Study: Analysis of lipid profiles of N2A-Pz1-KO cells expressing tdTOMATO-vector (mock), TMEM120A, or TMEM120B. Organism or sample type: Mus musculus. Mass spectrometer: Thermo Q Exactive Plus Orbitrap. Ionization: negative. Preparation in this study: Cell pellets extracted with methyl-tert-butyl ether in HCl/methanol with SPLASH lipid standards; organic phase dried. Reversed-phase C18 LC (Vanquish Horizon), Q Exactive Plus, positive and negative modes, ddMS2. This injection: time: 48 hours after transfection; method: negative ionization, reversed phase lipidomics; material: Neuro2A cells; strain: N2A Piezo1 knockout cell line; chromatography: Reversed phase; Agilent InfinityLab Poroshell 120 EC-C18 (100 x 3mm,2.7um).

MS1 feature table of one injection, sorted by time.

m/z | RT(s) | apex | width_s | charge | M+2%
710.4260 | 607 | 8.1e4 | 15 | 1 | -
375.2752 | 607 | 7.1e4 | 13 | - | -
648.3284 | 607 | 6.5e4 | 10 | - | -
1011.6817 | 607 | 6.1e4 | 12 | 1 | -
668.3155 | 608 | 3.2e5 | 14 | - | -
469.0292 | 610 | 1.8e5 | 29 | - | -
403.3065 | 610 | 1.7e5 | 15 | 1 | -
750.3217 | 610 | 1.5e5 | 13 | 1 | -
546.3175 | 610 | 8.9e4 | 11 | - | -
580.3257 | 610 | 6.6e4 | 12 | - | -
594.3412 | 611 | 1.4e5 | 11 | 1 | -
757.3302 | 611 | 1.3e5 | 12 | - | -
341.2696 | 611 | 9.8e4 | 13 | - | -
405.2262 | 611 | 6.1e4 | 12 | - | -
492.3095 | 612 | 5.9e5 | 23 | 1 | -
698.2878 | 612 | 5.7e5 | 12 | 1 | 8
461.2909 | 612 | 3.0e5 | 11 | 1 | -
671.2672 | 612 | 2.4e5 | 11 | 1 | 37
358.2962 | 612 | 1.7e5 | 12 | - | -
681.2979 | 612 | 1.1e5 | 10 | - | -
551.0319 | 612 | 8.3e4 | 24 | - | -
423.2881 | 613 | 3.5e5 | 16 | 1 | -
627.3516 | 613 | 1.1e5 | 11 | - | -
800.4669 | 613 | 7.3e4 | 12 | - | -
215.1289 | 613 | 7.0e4 | 24 | - | -
738.4563 | 613 | 1.2e5 | 16 | 1 | -
381.2047 | 613 | 7.8e4 | 11 | - | -
655.4213 | 613 | 6.8e4 | 12 | 1 | -
251.2017 | 615 | 5.5e5 | 14 | 1 | -
413.2909 | 615 | 3.6e5 | 12 | 1 | -
347.2417 | 615 | 1.9e5 | 14 | 1 | -
306.0450 | 615 | 1.9e5 | 68 | - | -
799.4636 | 615 | 1.3e5 | 13 | - | -
381.3374 | 615 | 8.8e4 | 16 | - | -
447.3327 | 615 | 7.8e4 | 16 | - | -
574.3127 | 615 | 6.5e4 | 41 | - | -
303.2348 | 615 | 6.2e4 | 8 | - | -
1027.6761 | 616 | 1.2e5 | 7 | - | -
206.0071 | 616 | 1.0e5 | 31 | - | -
596.3563 | 616 | 7.5e4 | 15 | 1 | -
265.0482 | 616 | 6.8e4 | 31 | - | -
344.2297 | 616 | 6.7e4 | 13 | - | -
554.3255 | 617 | 4.5e5 | 18 | 1 | 6
552.3303 | 617 | 2.3e5 | 14 | 1 | -
554.3828 | 617 | 2.2e5 | 11 | 1 | -
323.2202 | 617 | 1.1e5 | 10 | - | -
346.2453 | 617 | 9.8e4 | 10 | - | -
698.4626 | 617 | 6.7e4 | 13 | - | -
497.3249 | 617 | 6.3e4 | 13 | - | -
217.0348 | 618 | 6.3e5 | 9 | - | -
746.3844 | 618 | 5.9e5 | 11 | 1 | 11
227.2017 | 618 | 4.5e5 | 5 | - | -
828.3885 | 618 | 2.6e5 | 11 | 1 | -
508.3406 | 618 | 2.4e5 | 11 | 1 | -
1105.7451 | 618 | 2.2e5 | 8 | 1 | 26
558.3334 | 618 | 1.6e5 | 12 | 1 | 40
433.3171 | 618 | 1.4e5 | 13 | - | -
345.2260 | 618 | 1.4e5 | 13 | - | -
650.3652 | 618 | 1.2e5 | 11 | 1 | -
632.3936 | 618 | 1.1e5 | 22 | 1 | -
382.2963 | 618 | 1.0e5 | 11 | - | -
817.4525 | 618 | 8.9e4 | 12 | 1 | -
1187.7461 | 618 | 8.1e4 | 8 | 1 | -
568.3622 | 618 | 4.3e5 | 12 | 1 | -
724.4415 | 618 | 2.7e5 | 14 | 1 | -
585.3518 | 618 | 1.3e5 | 8 | 1 | -
910.3928 | 618 | 1.0e5 | 10 | 1 | -
365.2697 | 618 | 9.8e4 | 13 | 1 | -
640.3362 | 618 | 8.0e4 | 10 | - | -
275.2016 | 619 | 2.2e5 | 16 | - | -
644.3932 | 619 | 1.8e5 | 11 | 1 | -
653.3668 | 619 | 9.1e4 | 13 | 1 | -
582.3973 | 619 | 8.5e4 | 11 | 1 | -
732.3693 | 619 | 8.4e4 | 13 | 1 | -
495.3090 | 620 | 9.6e4 | 16 | - | -
726.3973 | 620 | 8.9e4 | 13 | - | -
610.3728 | 620 | 6.3e4 | 13 | - | -
564.3443 | 622 | 1.2e5 | 10 | - | -
217.0347 | 623 | 5.7e5 | 3 | - | -
692.4521 | 623 | 1.3e5 | 13 | 1 | -
1029.6916 | 623 | 1.5e5 | 14 | 1 | 22
1003.6767 | 623 | 1.1e5 | 9 | - | -
239.0338 | 623 | 7.2e4 | 91 | - | -
220.0268 | 624 | 3.5e5 | 37 | 1 | -
227.0541 | 624 | 3.1e5 | 25 | - | -
740.4728 | 624 | 2.2e5 | 13 | 1 | -
216.0384 | 624 | 1.7e5 | 69 | - | -
726.3198 | 624 | 1.1e5 | 13 | 1 | -
766.4901 | 624 | 8.8e4 | 30 | - | -
644.3156 | 625 | 2.5e5 | 12 | 1 | -
384.3118 | 625 | 1.0e5 | 13 | - | -
444.3152 | 625 | 8.0e4 | 13 | - | -
1131.7604 | 625 | 6.7e4 | 17 | - | -
263.0344 | 626 | 5.7e5 | 72 | - | -
611.4020 | 626 | 7.7e4 | 12 | - | -
1004.6803 | 626 | 7.4e4 | 9 | - | -
452.3147 | 626 | 6.7e4 | 16 | - | -
343.2503 | 626 | 6.5e4 | 12 | - | -
578.3464 | 627 | 2.3e5 | 16 | 1 | -
463.3065 | 627 | 2.3e5 | 12 | - | -
518.3248 | 627 | 1.5e5 | 16 | 1 | -
227.1954 | 627 | 1.3e5 | 4 | - | -
604.3617 | 627 | 1.1e5 | 8 | - | -
836.4943 | 627 | 1.1e5 | 13 | 1 | -
854.4062 | 627 | 8.4e4 | 15 | - | -
584.3486 | 627 | 7.2e4 | 10 | - | -
670.4087 | 627 | 6.8e4 | 10 | - | -
288.2227 | 627 | 6.6e4 | 12 | - | -
624.3881 | 628 | 8.3e4 | 13 | - | -
846.2705 | 628 | 8.0e4 | 27 | 1 | -
287.2227 | 628 | 7.9e4 | 12 | - | -
209.9902 | 628 | 6.1e4 | 69 | - | -
342.2471 | 629 | 3.0e5 | 12 | - | -
332.2297 | 629 | 2.6e5 | 12 | 1 | 34
289.2192 | 629 | 2.6e5 | 10 | 1 | -
391.2077 | 629 | 2.4e5 | 12 | - | -
433.3323 | 629 | 1.9e5 | 12 | 1 | -
772.4017 | 629 | 1.8e5 | 13 | 1 | -
612.3282 | 629 | 1.5e5 | 15 | - | -
473.2108 | 629 | 1.3e5 | 11 | - | -
371.2202 | 629 | 6.0e4 | 9 | - | -
217.0348 | 629 | 6.0e5 | 9 | - | -
463.3276 | 629 | 6.0e5 | 13 | - | -
690.3977 | 629 | 5.2e5 | 13 | 1 | -
403.3064 | 629 | 1.8e5 | 15 | 1 | -
233.0297 | 629 | 1.2e5 | 74 | - | -
555.2138 | 629 | 8.3e4 | 12 | - | -
312.1791 | 629 | 6.6e4 | 8 | - | -
207.9945 | 629 | 6.3e4 | 74 | - | -
297.0047 | 629 | 6.2e4 | 34 | - | -
333.2260 | 630 | 6.2e5 | 10 | 1 | -
313.2383 | 630 | 2.6e5 | 11 | - | -
439.2831 | 630 | 1.0e5 | 13 | - | -
265.0301 | 630 | 7.3e4 | 79 | - | -
523.3848 | 631 | 2.7e5 | 10 | 1 | -
323.1895 | 631 | 1.2e5 | 12 | - | -
227.2064 | 631 | 1.1e5 | 9 | - | -
534.3561 | 631 | 1.1e5 | 13 | - | -
208.9909 | 631 | 8.0e4 | 61 | - | -
618.3778 | 632 | 1.2e5 | 10 | 1 | -
825.4789 | 632 | 8.6e4 | 9 | - | -
466.3020 | 632 | 7.8e4 | 12 | - | -
361.2573 | 632 | 6.5e4 | 15 | - | -
464.3309 | 633 | 1.9e5 | 13 | - | -
383.2204 | 633 | 1.8e5 | 11 | 1 | -
406.2453 | 633 | 1.5e5 | 9 | 1 | 44
435.2579 | 633 | 1.4e5 | 24 | - | -
506.3046 | 633 | 9.7e4 | 13 | - | -
987.6456 | 633 | 8.7e4 | 14 | - | -
1055.7064 | 633 | 8.2e4 | 14 | - | -
339.2347 | 633 | 7.0e4 | 10 | - | -
373.2051 | 633 | 6.9e4 | 13 | - | -
383.2418 | 634 | 3.5e5 | 12 | 1 | -
359.2202 | 634 | 3.0e5 | 13 | - | -
382.2454 | 634 | 1.8e5 | 13 | 1 | 45
313.0784 | 634 | 1.1e5 | 10 | - | -
365.2463 | 634 | 1.1e5 | 13 | 1 | 44
589.3315 | 634 | 4.2e5 | 18 | 1 | -
407.2418 | 634 | 2.7e5 | 13 | 1 | -
298.2468 | 634 | 8.8e4 | 12 | - | -
752.3371 | 635 | 2.4e5 | 13 | - | -
834.3392 | 635 | 1.2e5 | 10 | - | -
382.2962 | 635 | 9.6e4 | 11 | - | -
434.2614 | 635 | 7.0e4 | 14 | - | -
1013.6607 | 636 | 1.3e5 | 12 | 1 | 29
506.3060 | 636 | 9.6e4 | 14 | - | -
360.2235 | 636 | 9.0e4 | 15 | - | -
1035.6425 | 636 | 8.0e4 | 13 | - | -
373.3071 | 637 | 2.6e5 | 14 | - | -
671.3344 | 637 | 1.6e5 | 18 | - | -
652.4194 | 637 | 1.3e5 | 9 | 1 | -
768.5061 | 637 | 1.1e5 | 20 | - | -
441.2233 | 637 | 1.1e5 | 12 | - | -
564.2839 | 637 | 9.2e4 | 13 | - | -
506.3404 | 637 | 8.0e4 | 17 | - | -
591.3026 | 637 | 6.9e4 | 15 | - | -
608.3578 | 637 | 6.7e4 | 11 | - | -
862.5095 | 637 | 6.0e4 | 18 | - | -
461.1160 | 638 | 1.3e5 | 13 | - | -
732.3477 | 638 | 6.7e4 | 13 | - | -
556.3410 | 639 | 2.8e5 | 14 | - | -
307.0413 | 639 | 1.1e5 | 61 | - | -
753.3406 | 639 | 8.3e4 | 14 | - | -
670.3310 | 639 | 4.5e5 | 16 | - | -
311.2050 | 639 | 2.3e5 | 12 | 1 | -
265.2172 | 639 | 1.4e5 | 14 | - | -
650.3437 | 640 | 7.7e4 | 13 | - | -
899.5085 | 640 | 7.5e4 | 19 | - | -
449.2492 | 641 | 6.5e4 | 5 | - | -
489.3432 | 642 | 1.6e5 | 12 | 1 | -
557.3445 | 642 | 9.8e4 | 13 | - | -
732.4054 | 643 | 2.5e5 | 12 | 1 | -
521.1368 | 643 | 1.4e5 | 11 | 1 | -
317.2303 | 643 | 1.0e5 | 13 | - | -
494.3509 | 643 | 8.3e4 | 10 | - | -
494.3613 | 643 | 8.3e4 | 13 | - | -
491.3143 | 643 | 7.0e4 | 11 | - | -
650.4014 | 644 | 6.1e5 | 13 | 1 | 7
217.0348 | 644 | 5.9e5 | 15 | - | -
227.0540 | 644 | 3.2e5 | 5 | - | -
634.4090 | 644 | 3.2e5 | 13 | 1 | -
1015.7126 | 644 | 1.0e5 | 7 | 1 | -
814.4096 | 644 | 9.8e4 | 13 | 1 | -
630.4141 | 644 | 7.0e4 | 13 | - | -
663.2324 | 644 | 6.3e4 | 16 | - | -
636.3865 | 644 | 6.3e4 | 11 | - | -
439.3066 | 644 | 4.1e5 | 20 | 1 | -
624.3883 | 644 | 2.8e5 | 11 | 1 | -
596.3930 | 644 | 1.7e5 | 12 | 1 | -
554.3829 | 644 | 1.6e5 | 11 | 1 | -
253.2283 | 644 | 6.1e4 | 13 | - | -
422.3504 | 645 | 5.4e5 | 12 | 1 | -
581.2295 | 645 | 1.2e5 | 17 | 1 | -
418.2267 | 645 | 1.0e5 | 14 | - | -
544.3535 | 645 | 8.3e4 | 12 | - | -
253.3468 | 645 | 7.7e4 | 9 | - | -
217.0030 | 646 | 3.4e5 | 11 | 1 | -
299.2591 | 646 | 3.2e5 | 12 | 1 | -
678.4366 | 646 | 2.0e5 | 10 | 1 | -
391.2620 | 646 | 1.6e5 | 11 | - | -
253.2229 | 646 | 1.5e5 | 12 | - | -
253.2262 | 646 | 1.1e5 | 13 | - | -
220.0274 | 647 | 2.8e5 | 5 | - | -
314.2383 | 647 | 1.0e5 | 13 | - | -
393.2121 | 647 | 9.3e4 | 13 | - | -
529.4234 | 647 | 6.5e4 | 8 | 1 | -
210.9866 | 647 | 6.5e4 | 75 | - | -
315.2347 | 648 | 4.5e5 | 14 | 1 | -
349.2051 | 648 | 2.9e5 | 13 | - | -
413.2524 | 648 | 1.1e5 | 9 | - | -
397.2360 | 648 | 1.0e5 | 17 | - | -
507.4416 | 648 | 9.2e4 | 11 | - | -
609.5104 | 648 | 7.9e4 | 8 | 1 | -
321.2047 | 648 | 7.1e4 | 9 | - | -
401.2904 | 648 | 6.4e4 | 8 | - | -
769.5092 | 648 | 6.3e4 | 14 | - | -
477.3220 | 648 | 6.3e4 | 16 | - | -
464.3146 | 649 | 4.9e5 | 11 | 1 | 102
417.2234 | 649 | 4.2e5 | 16 | - | -
425.3039 | 649 | 2.2e5 | 9 | 1 | 38
643.5519 | 649 | 1.1e5 | 7 | 1 | -
511.3637 | 649 | 9.6e4 | 8 | - | -
547.3070 | 649 | 8.4e4 | 12 | - | -
357.2490 | 649 | 8.4e4 | 13 | - | -
479.2389 | 649 | 7.0e4 | 10 | - | -
762.6044 | 649 | 6.7e4 | 10 | - | -
429.3382 | 649 | 6.3e4 | 14 | - | -
253.2243 | 649 | 2.6e5 | 14 | - | -
499.2264 | 649 | 2.5e5 | 15 | 1 | -
389.3272 | 649 | 1.4e5 | 11 | 1 | -
752.4744 | 649 | 1.4e5 | 12 | 1 | -
435.3327 | 649 | 1.3e5 | 8 | 1 | -
389.2309 | 649 | 1.1e5 | 10 | 1 | -
253.3448 | 649 | 9.1e4 | 14 | - | -
311.1756 | 649 | 7.2e4 | 13 | - | -
304.0523 | 649 | 6.8e4 | 60 | - | -
296.0084 | 649 | 6.8e4 | 51 | - | -
393.2590 | 649 | 6.7e4 | 10 | - | -
338.1948 | 650 | 1.2e5 | 13 | - | -
614.3443 | 651 | 2.6e5 | 12 | - | -
548.3330 | 651 | 2.6e5 | 12 | 1 | -
369.2453 | 651 | 9.1e4 | 11 | - | -
696.3484 | 651 | 8.6e4 | 13 | 1 | -
399.3228 | 651 | 7.7e4 | 13 | - | -
571.3287 | 651 | 6.1e4 | 11 | - | -
594.4139 | 652 | 1.1e5 | 10 | - | -
415.3226 | 652 | 6.9e4 | 8 | - | -
740.5091 | 653 | 4.1e5 | 12 | 1 | 14
630.3366 | 653 | 1.0e5 | 11 | - | -
306.0264 | 653 | 6.1e4 | 23 | - | -
227.0541 | 654 | 2.9e5 | 13 | - | -
427.3542 | 654 | 7.4e4 | 11 | - | -
622.4092 | 654 | 7.0e4 | 12 | - | -
449.0419 | 655 | 9.7e4 | 14 | - | -
615.3477 | 655 | 7.6e4 | 12 | - | -
242.1763 | 655 | 4.0e5 | 13 | - | -
373.0104 | 656 | 1.4e5 | 27 | - | -
323.2203 | 657 | 3.4e5 | 10 | 1 | -
465.3225 | 657 | 1.0e5 | 9 | - | -
455.0135 | 657 | 7.8e4 | 20 | - | -
487.2263 | 657 | 7.3e4 | 6 | - | -
203.0326 | 658 | 5.0e5 | 17 | - | -
347.2416 | 658 | 2.1e5 | 10 | 1 | -
658.4086 | 658 | 7.8e4 | 7 | - | -
837.4810 | 658 | 6.7e4 | 9 | - | -
346.2453 | 659 | 1.3e5 | 9 | - | -
423.2207 | 659 | 9.5e4 | 11 | - | -
337.2052 | 659 | 8.3e4 | 8 | - | -
339.2327 | 659 | 7.7e4 | 15 | - | -
573.2423 | 659 | 7.6e4 | 6 | - | -
432.2610 | 660 | 5.8e5 | 11 | 1 | 51
264.0337 | 660 | 1.1e5 | 81 | - | -
327.2429 | 660 | 8.8e4 | 7 | - | -
351.1676 | 660 | 6.6e4 | 9 | - | -
925.5234 | 660 | 6.6e4 | 13 | - | -
520.3404 | 660 | 1.9e5 | 16 | - | -
283.2430 | 660 | 1.4e5 | 8 | - | -
455.2607 | 660 | 1.2e5 | 12 | - | -
349.1704 | 660 | 1.2e5 | 12 | - | -
766.5263 | 660 | 1.0e5 | 14 | - | -
431.2647 | 660 | 8.5e4 | 13 | - | -
391.2461 | 660 | 8.2e4 | 7 | - | -
631.2453 | 660 | 6.9e4 | 13 | - | -
491.3587 | 661 | 4.3e5 | 13 | 1 | -
581.3652 | 661 | 2.0e5 | 12 | - | -
549.2417 | 661 | 1.8e5 | 14 | - | -
405.2233 | 661 | 1.2e5 | 13 | - | -
653.4548 | 661 | 9.0e4 | 8 | - | -
412.2103 | 661 | 8.8e4 | 9 | - | -
669.5670 | 661 | 7.2e4 | 6 | - | -
864.5249 | 661 | 6.4e4 | 13 | - | -
653.4226 | 661 | 6.3e4 | 4 | - | -
467.2387 | 662 | 4.2e5 | 13 | - | -
383.2647 | 662 | 3.1e5 | 12 | - | -
279.0854 | 662 | 3.0e5 | 9 | 1 | -
279.2214 | 662 | 2.4e5 | 6 | - | -
367.2461 | 662 | 2.1e5 | 10 | 1 | -
363.2094 | 662 | 2.1e5 | 8 | - | -
631.4732 | 662 | 2.0e5 | 7 | 1 | -
407.2646 | 662 | 2.0e5 | 8 | 1 | -
447.2515 | 662 | 2.0e5 | 12 | - | -
315.2093 | 662 | 1.5e5 | 10 | - | -
473.3059 | 662 | 1.3e5 | 18 | 1 | -
521.4572 | 662 | 1.1e5 | 4 | - | -
638.4404 | 662 | 1.0e5 | 11 | - | -
477.3702 | 662 | 9.9e4 | 8 | - | -
252.9980 | 662 | 9.3e4 | 61 | - | -
784.5276 | 662 | 8.4e4 | 8 | - | -
365.2066 | 662 | 6.0e4 | 7 | - | -
581.4549 | 663 | 5.9e5 | 9 | 1 | 11
217.0030 | 663 | 3.6e5 | 13 | - | -
607.2449 | 663 | 2.5e5 | 16 | 1 | -
491.2388 | 663 | 1.9e5 | 9 | 1 | -
769.4637 | 663 | 1.5e5 | 11 | - | -
711.4590 | 663 | 1.4e5 | 7 | 1 | -
454.2643 | 663 | 1.3e5 | 10 | - | -
252.0016 | 663 | 1.3e5 | 60 | - | -
377.2098 | 663 | 1.1e5 | 11 | - | -
446.3307 | 663 | 1.0e5 | 10 | - | -
403.2641 | 663 | 1.0e5 | 7 | - | -
425.2693 | 663 | 8.7e4 | 13 | - | -
456.2599 | 663 | 8.2e4 | 7 | - | -
479.3740 | 663 | 8.2e4 | 9 | - | -
533.4570 | 663 | 7.1e4 | 9 | - | -
767.5299 | 663 | 6.4e4 | 12 | - | -
583.4728 | 664 | 6.2e5 | 8 | 1 | 8
607.4727 | 664 | 5.1e5 | 8 | 1 | -
605.4546 | 664 | 5.0e5 | 8 | 1 | 12
580.3618 | 664 | 4.7e5 | 14 | - | -
399.2207 | 664 | 3.0e5 | 13 | 1 | -
388.2103 | 664 | 2.2e5 | 11 | - | -
339.2538 | 664 | 1.8e5 | 9 | - | -
347.2201 | 664 | 1.7e5 | 13 | - | -
325.2747 | 664 | 1.4e5 | 15 | - | -
327.2539 | 664 | 9.9e4 | 13 | - | -
457.2432 | 664 | 9.7e4 | 5 | - | -
325.2382 | 664 | 8.9e4 | 11 | - | -
654.4582 | 664 | 8.7e4 | 6 | - | -
433.2435 | 664 | 7.8e4 | 13 | - | -
635.2906 | 664 | 7.8e4 | 10 | - | -
220.9907 | 664 | 7.3e4 | 32 | - | -
695.5842 | 664 | 7.1e4 | 10 | - | -
259.2357 | 664 | 6.8e4 | 5 | - | -
851.4680 | 664 | 6.6e4 | 12 | - | -
476.3672 | 665 | 4.0e5 | 13 | - | -
340.2537 | 665 | 3.5e5 | 11 | 1 | 67
629.4550 | 665 | 2.9e5 | 9 | 1 | -
687.4594 | 665 | 2.6e5 | 10 | 1 | -
365.2504 | 665 | 2.2e5 | 9 | 1 | -
386.3274 | 665 | 2.0e5 | 11 | 1 | -
429.2233 | 665 | 1.6e5 | 8 | - | -
270.2520 | 665 | 1.4e5 | 14 | - | -
371.2202 | 665 | 1.1e5 | 9 | - | -
413.2494 | 665 | 8.3e4 | 11 | - | -
305.2485 | 665 | 8.1e4 | 10 | - | -
457.3434 | 665 | 7.8e4 | 13 | - | -
418.2313 | 665 | 7.2e4 | 9 | - | -
263.0375 | 665 | 6.1e4 | 23 | - | -
663.4579 | 665 | 3.7e5 | 9 | 1 | 14
419.2276 | 665 | 2.9e5 | 11 | - | -
339.2094 | 665 | 2.7e5 | 10 | 1 | 37
364.2102 | 665 | 2.6e5 | 12 | - | -
423.2515 | 665 | 2.5e5 | 13 | 1 | -
505.2545 | 665 | 1.9e5 | 13 | - | -
389.2362 | 665 | 1.7e5 | 13 | - | -
399.2729 | 665 | 1.1e5 | 5 | - | -
423.3842 | 665 | 1.1e5 | 11 | - | -
357.2453 | 665 | 8.5e4 | 15 | - | -
459.2131 | 665 | 8.1e4 | 12 | - | -
424.2729 | 665 | 6.5e4 | 13 | - | -
410.2671 | 665 | 6.0e4 | 8 | - | -
525.2418 | 666 | 5.4e5 | 15 | - | -
745.4618 | 666 | 2.0e5 | 9 | 1 | -
279.2454 | 666 | 1.7e5 | 9 | - | -
443.2276 | 666 | 1.5e5 | 12 | - | -
468.2422 | 666 | 9.9e4 | 13 | - | -
827.4660 | 666 | 9.2e4 | 10 | 1 | -
606.3772 | 667 | 2.8e5 | 13 | 1 | -
279.3809 | 667 | 2.7e5 | 3 | 1 | -
227.0540 | 667 | 2.6e5 | 13 | - | -
